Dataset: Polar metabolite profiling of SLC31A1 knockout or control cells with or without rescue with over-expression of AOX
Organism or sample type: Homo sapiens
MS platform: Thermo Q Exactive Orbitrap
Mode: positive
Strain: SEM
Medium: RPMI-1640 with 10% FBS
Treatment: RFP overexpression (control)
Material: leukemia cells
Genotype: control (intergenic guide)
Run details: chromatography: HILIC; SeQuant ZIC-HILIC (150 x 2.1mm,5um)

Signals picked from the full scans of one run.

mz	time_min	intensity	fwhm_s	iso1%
171.149	17.73	1.0e6	340	-
128.948	17.76	1.6e6	9	-
74.096	17.78	6.3e5	6	-
128.946	17.78	5.6e5	21	-
88.076	17.78	3.7e5	32	-
128.915	17.81	7.9e5	9	-
169.949	17.81	5.1e5	28	-
656.799	17.83	3.9e5	23	-
252.928	17.86	4.4e6	31	-
128.957	17.86	2.5e6	26	-
130.958	17.86	2.3e6	12	-
853.786	17.86	1.0e6	20	-
296.917	17.88	8.9e6	29	-
632.843	17.88	5.0e6	25	9
548.866	17.88	4.9e6	25	9
380.899	17.88	4.8e6	28	5
716.825	17.88	4.4e6	23	14
592.802	17.88	4.0e6	22	6
800.807	17.88	3.2e6	20	13
738.808	17.88	3.1e6	23	13
128.948	17.88	3.0e6	12	-
884.788	17.88	2.9e6	22	19
906.772	17.88	2.4e6	23	17
968.770	17.88	2.4e6	22	15
778.823	17.88	1.3e6	23	-
128.993	17.88	1.2e6	16	-
128.960	17.88	1.1e6	29	-
811.798	17.88	1.0e6	22	-
696.814	17.88	9.5e5	19	15
937.774	17.88	8.2e5	16	-
274.895	17.88	7.6e5	26	-
674.832	17.88	7.0e5	13	-
105.042	17.88	6.7e5	26	-
643.835	17.88	6.3e5	18	-
82.026	17.88	5.5e5	31	-
946.787	17.88	5.3e5	15	-
625.783	17.88	4.8e5	22	-
667.790	17.88	4.4e5	19	-
106.972	17.88	4.0e5	34	-
234.918	17.90	1.1e8	31	3
340.881	17.90	5.5e7	26	4
168.946	17.90	4.0e7	31	-
380.873	17.90	3.5e7	26	4
486.838	17.90	1.2e7	23	-
402.881	17.90	1.1e7	26	5
486.864	17.90	7.0e6	26	5
464.881	17.90	6.6e6	26	7
570.845	17.90	6.0e6	25	9
508.846	17.90	5.5e6	23	7
654.826	17.90	5.1e6	23	-
526.883	17.90	5.0e6	28	8
314.902	17.90	3.9e6	26	-
658.771	17.90	3.5e6	23	11
822.790	17.90	2.7e6	23	12
694.842	17.90	2.5e6	23	10
610.861	17.90	2.0e6	26	-
990.754	17.90	1.6e6	23	23
804.753	17.90	1.3e6	23	-
895.780	17.90	1.2e6	10	-
358.917	17.90	1.2e6	31	-
698.760	17.90	9.6e5	20	-
842.795	17.90	9.0e5	13	-
742.754	17.90	8.5e5	20	-
864.778	17.90	8.2e5	20	-
665.818	17.90	7.4e5	22	-
862.804	17.90	6.9e5	15	-
950.732	17.90	6.7e5	20	-
758.813	17.90	6.6e5	15	-
442.900	17.90	5.7e5	23	-
499.827	17.90	4.9e5	19	-
970.740	17.90	4.3e5	16	-
729.789	17.90	4.1e5	13	-
601.847	17.90	3.9e5	22	-
128.953	17.93	3.4e8	31	1
274.910	17.93	9.5e7	28	2
318.899	17.93	1.7e7	28	4
424.863	17.93	1.0e7	26	6
212.936	17.93	3.1e6	29	3
358.892	17.93	2.0e6	28	-
760.786	17.93	1.8e6	23	12
928.756	17.93	1.3e6	22	16
707.806	17.93	8.7e5	19	-
749.794	17.93	8.7e5	19	-
791.788	17.93	7.8e5	19	-
833.782	17.93	7.6e5	18	-
959.749	17.93	7.2e5	20	-
612.833	17.93	6.8e5	19	-
954.678	17.93	6.5e5	23	-
979.761	17.93	6.4e5	16	-
875.770	17.93	5.7e5	20	-
802.778	17.93	4.9e5	13	-
711.751	17.93	4.8e5	16	-
910.717	17.93	4.7e5	20	-
823.291	17.93	3.8e5	12	83
446.845	17.95	2.3e7	25	5
552.812	17.95	1.0e7	23	6
208.939	17.95	8.0e6	31	-
530.829	17.95	4.8e6	23	8
592.828	17.95	4.5e6	23	8
676.804	17.95	4.4e6	23	13
